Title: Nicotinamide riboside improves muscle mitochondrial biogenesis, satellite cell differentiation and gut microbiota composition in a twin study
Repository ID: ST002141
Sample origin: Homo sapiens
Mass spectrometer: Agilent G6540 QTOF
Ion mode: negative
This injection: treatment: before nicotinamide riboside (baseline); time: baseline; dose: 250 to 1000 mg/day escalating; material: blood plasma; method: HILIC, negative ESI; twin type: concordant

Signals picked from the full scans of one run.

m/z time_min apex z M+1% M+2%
350.993 6.06 1.4e3 - - -
276.993 6.09 1.4e3 - - -
294.983 6.09 1.4e3 - - -
379.084 6.16 1.8e3 - - -
455.102 6.17 9.3e3 1 17 -
387.115 6.17 7.3e3 1 17 -
377.086 6.17 4.5e3 - - -
341.110 6.17 2.6e3 - - -
1033.990 6.25 1.4e3 - - -
145.062 6.26 3.3e4 1 6 -
313.114 6.26 4.9e3 - - -
213.049 6.26 2.4e3 - - -
315.041 6.27 2.1e3 - - -
264.993 6.27 1.6e3 - - -
187.942 6.28 1.4e3 - - -
231.932 6.38 3.6e3 1 20 -
691.011 6.40 8.0e3 1 24 13
1037.020 6.40 4.7e3 1 39 24
1383.027 6.40 1.9e3 - - -
343.995 6.41 3.4e4 1 15 3
342.001 6.41 2.4e3 - - -
1036.015 6.41 2.3e3 - - -
690.005 6.42 3.5e3 - - -
1035.012 6.42 1.5e3 - - -
689.004 6.43 2.5e3 - - -
1059.004 6.44 1.9e3 1 39 -
138.985 6.46 3.4e3 - - -
712.996 6.46 2.5e3 - - -
254.984 6.51 1.9e3 - - -
174.088 6.51 1.6e3 - - -
366.989 6.56 1.5e3 - - -
593.024 6.69 1.4e3 - - -
215.068 6.70 2.8e3 - - -
422.967 6.74 1.7e3 - - -
154.062 6.94 5.7e3 - - -
532.026 6.95 1.7e3 - - -
168.078 7.03 1.5e3 - - -
173.104 7.11 2.4e3 - - -
358.996 7.45 1.5e3 - - -
356.996 7.50 1.8e3 - - -
352.996 7.52 1.9e3 - - -
354.996 7.52 1.5e3 - - -
158.979 7.56 3.0e3 - - -
349.001 7.65 1.8e3 - - -
347.003 7.66 4.0e3 - - -
348.996 7.67 1.5e3 - - -
368.987 7.67 1.4e3 - - -
194.989 7.81 1.3e3 - - -
194.928 7.92 3.1e4 - - -
96.960 7.92 9.5e3 - - -
216.910 7.92 2.8e3 - - -
336.860 7.92 1.5e3 - - -
174.956 8.11 4.7e3 - - -
304.914 8.11 3.8e3 - - -
434.872 8.12 2.6e3 - - -
538.830 8.14 1.3e3 - - -
194.990 8.41 1.4e3 - - -
358.995 9.78 1.4e3 - - -
276.993 10.01 1.4e3 - - -
102.976 10.39 1.3e3 - - -
294.985 10.60 1.5e3 - - -
944.944 10.72 2.3e3 1 27 -
994.940 10.76 2.2e3 1 28 -
244.987 10.96 2.5e3 - - -
452.998 10.97 1.4e3 - - -
296.997 10.99 1.3e3 - - -
528.994 11.00 1.5e3 - - -
326.990 11.03 1.7e3 - - -
376.990 11.03 1.6e3 - - -
356.997 11.03 1.5e3 - - -
418.994 11.04 1.7e3 - - -
628.997 11.04 1.4e3 - - -
194.989 11.05 2.3e3 - - -
500.995 11.05 1.4e3 - - -
436.994 11.06 1.3e3 - - -
498.999 11.07 1.4e3 - - -
274.993 11.08 1.4e3 - - -
454.997 11.09 1.4e3 - - -
434.995 11.10 1.5e3 - - -
332.998 11.10 1.4e3 - - -
338.998 11.10 1.3e3 - - -
651.000 11.11 1.3e3 - - -
473.001 11.12 2.0e3 - - -
368.990 11.12 1.5e3 - - -
470.995 11.12 1.5e3 - - -
334.992 11.12 1.4e3 - - -
246.986 11.13 1.5e3 - - -
366.992 11.13 1.5e3 - - -
677.002 11.13 1.4e3 - - -
452.997 11.14 1.5e3 - - -
460.992 11.14 1.4e3 - - -
256.987 11.14 1.4e3 - - -
494.992 11.15 1.4e3 - - -
280.986 11.15 1.3e3 - - -
400.992 11.16 1.4e3 - - -
378.998 11.16 1.4e3 - - -
244.988 11.18 2.5e3 - - -
450.993 11.18 1.4e3 - - -
500.999 11.18 1.3e3 - - -
543.001 11.18 1.3e3 - - -
426.990 11.19 1.6e3 - - -
336.993 11.19 1.5e3 - - -
680.999 11.19 1.4e3 - - -
394.985 11.21 1.6e3 - - -
653.004 11.21 1.3e3 - - -
524.998 11.21 1.3e3 - - -
432.996 11.23 1.6e3 - - -
230.988 11.23 1.5e3 - - -
520.996 11.23 1.3e3 - - -
420.997 11.24 1.7e3 - - -
226.995 11.24 1.6e3 - - -
306.999 11.24 1.6e3 - - -
502.995 11.24 1.5e3 - - -
556.998 11.24 1.4e3 - - -
314.991 11.25 1.8e3 - - -
372.997 11.25 1.7e3 - - -
474.997 11.25 1.5e3 - - -
644.997 11.25 1.4e3 - - -
438.997 11.25 1.4e3 - - -
598.995 11.25 1.4e3 - - -
338.992 11.27 1.5e3 - - -
416.998 11.27 1.4e3 - - -
468.999 11.27 1.4e3 - - -
440.993 11.28 1.4e3 - - -
350.993 11.30 1.8e3 - - -
532.998 11.30 1.5e3 - - -
386.994 11.30 1.5e3 - - -
424.992 11.30 1.4e3 - - -
500.995 11.30 1.4e3 - - -
356.995 11.31 1.8e3 - - -
296.997 11.31 1.7e3 - - -
458.993 11.32 1.7e3 - - -
564.998 11.32 1.4e3 - - -
422.998 11.33 1.5e3 - - -
344.986 11.33 1.5e3 - - -
376.991 11.34 1.9e3 - - -
414.997 11.34 1.5e3 - - -
468.994 11.34 1.4e3 - - -
348.994 11.34 1.4e3 - - -
444.988 11.36 1.4e3 - - -
510.995 11.36 1.4e3 - - -
292.989 11.36 1.4e3 - - -
406.992 11.37 1.4e3 - - -
464.999 11.38 1.6e3 - - -
236.984 11.38 1.4e3 - - -
555.000 11.39 1.3e3 - - -
388.995 11.40 1.4e3 - - -
342.992 11.40 1.4e3 - - -
632.998 11.41 1.4e3 - - -
250.994 11.42 1.5e3 - - -
695.005 11.42 1.4e3 - - -
256.988 11.44 1.5e3 - - -
356.992 11.45 1.6e3 - - -
476.992 11.45 1.4e3 - - -
300.993 11.47 1.7e3 - - -
430.995 11.47 1.3e3 - - -
268.987 11.48 1.9e3 - - -
482.997 11.48 1.5e3 - - -
561.002 11.49 1.4e3 - - -
262.996 11.49 1.3e3 - - -
394.991 11.50 1.4e3 - - -
394.984 11.51 1.4e3 - - -
637.007 11.51 1.3e3 - - -
320.995 11.53 1.5e3 - - -
368.986 11.53 1.5e3 - - -
604.999 11.53 1.4e3 - - -
354.990 11.53 1.3e3 - - -
514.998 11.54 1.5e3 - - -
368.991 11.55 1.7e3 - - -
236.981 11.55 1.5e3 - - -
400.994 11.55 1.4e3 - - -
376.991 11.56 1.7e3 - - -
410.993 11.56 1.5e3 - - -
412.999 11.57 1.5e3 - - -
486.999 11.58 1.4e3 - - -
348.998 11.58 1.4e3 - - -
496.995 11.59 1.4e3 - - -
336.990 11.59 1.4e3 - - -
318.986 11.60 1.8e3 - - -
404.997 11.60 1.5e3 - - -
322.996 11.60 1.4e3 - - -
714.996 11.60 1.4e3 - - -
522.997 11.61 1.5e3 - - -
675.004 11.61 1.4e3 - - -
384.993 11.62 1.5e3 - - -
690.997 11.62 1.4e3 - - -
578.999 11.62 1.4e3 - - -
504.999 11.63 1.4e3 - - -
484.997 11.63 1.4e3 - - -
472.998 11.64 1.8e3 - - -
418.992 11.65 1.5e3 - - -
532.997 11.65 1.4e3 - - -
526.997 11.65 1.4e3 - - -
466.996 11.66 1.4e3 - - -
436.997 11.66 1.4e3 - - -
447.000 11.66 1.4e3 - - -
626.998 11.67 1.4e3 - - -
350.991 11.68 1.8e3 - - -
372.992 11.68 1.5e3 - - -
699.001 11.68 1.4e3 - - -
492.997 11.68 1.3e3 - - -
344.987 11.69 1.7e3 - - -
470.993 11.69 1.5e3 - - -
619.000 11.71 1.6e3 - - -
394.989 11.71 1.3e3 - - -
540.995 11.72 1.5e3 - - -
500.993 11.72 1.3e3 - - -
506.996 11.74 1.5e3 - - -
318.988 11.74 1.4e3 - - -
581.002 11.74 1.3e3 - - -
450.995 11.75 1.6e3 - - -
458.994 11.75 1.6e3 - - -
332.999 11.75 1.4e3 - - -
312.992 11.75 1.3e3 - - -
406.995 11.76 1.8e3 - - -
452.996 11.76 1.6e3 - - -
296.996 11.76 1.6e3 - - -
552.997 11.76 1.4e3 - - -
586.996 11.76 1.4e3 - - -
340.996 11.77 1.5e3 - - -
408.993 11.78 2.1e3 - - -
603.000 11.78 1.6e3 1 34 -
418.995 11.78 1.4e3 - - -
378.996 11.79 1.4e3 - - -
533.003 11.79 1.3e3 - - -
538.999 11.79 1.3e3 - - -
318.985 11.82 1.9e3 - - -
268.986 11.83 1.9e3 - - -
360.993 11.83 1.6e3 - - -
356.995 11.85 1.8e3 - - -
580.993 11.85 1.4e3 - - -
518.994 11.85 1.4e3 - - -
306.997 11.85 1.4e3 - - -
446.996 11.86 1.6e3 - - -
572.998 11.86 1.5e3 1 36 -
514.998 11.87 1.6e3 - - -
438.996 11.87 1.5e3 - - -
508.995 11.89 1.4e3 - - -
669.002 11.89 1.4e3 - - -
402.999 11.89 1.3e3 - - -
432.996 11.90 1.5e3 - - -
487.000 11.90 1.5e3 - - -
600.996 11.90 1.5e3 - - -
368.992 11.92 2.1e3 - - -
464.997 11.92 1.4e3 - - -
568.999 11.92 1.3e3 - - -
562.999 11.93 1.5e3 - - -
505.004 11.93 1.5e3 - - -
373.000 11.94 1.5e3 - - -
536.999 11.94 1.4e3 - - -
745.005 11.94 1.4e3 - - -
533.000 11.94 1.3e3 - - -
597.000 11.96 1.4e3 - - -
482.995 11.96 1.4e3 - - -
648.999 11.96 1.4e3 - - -
534.998 11.97 1.5e3 - - -
428.994 11.97 1.4e3 - - -
454.999 11.98 1.6e3 - - -
581.000 11.98 1.3e3 - - -
390.998 11.99 2.1e3 - - -
605.004 11.99 1.4e3 - - -
598.998 11.99 1.3e3 - - -
579.003 12.01 1.4e3 - - -
488.995 12.02 1.5e3 - - -
341.000 12.03 1.5e3 - - -
468.995 12.04 1.5e3 - - -
452.996 12.09 1.7e3 - - -
642.998 12.10 1.4e3 - - -
416.997 12.13 1.5e3 - - -
566.998 12.14 1.6e3 - - -
444.992 12.15 1.4e3 - - -
336.992 12.16 1.4e3 - - -
508.991 12.16 1.4e3 - - -
438.993 12.17 1.4e3 - - -
370.995 12.18 1.3e3 - - -
376.989 12.19 1.8e3 - - -
477.000 12.19 1.4e3 - - -
376.991 12.21 1.6e3 - - -
406.993 12.22 1.4e3 - - -
316.990 12.22 1.4e3 - - -
587.000 12.23 1.4e3 - - -
422.993 12.26 1.4e3 - - -
368.989 12.26 1.3e3 - - -
530.998 12.27 1.5e3 - - -
259.000 12.27 1.4e3 - - -
545.000 12.27 1.3e3 - - -
318.986 12.28 2.1e3 - - -
693.003 12.28 1.3e3 - - -
314.992 12.29 1.8e3 - - -
484.992 12.29 1.4e3 - - -
424.994 12.31 1.4e3 - - -
546.997 12.33 1.3e3 - - -
400.995 12.34 1.6e3 - - -
390.995 12.36 1.4e3 - - -
322.995 12.36 1.3e3 - - -
384.994 12.37 1.4e3 - - -
484.999 12.38 1.5e3 - - -
372.995 12.38 1.5e3 - - -
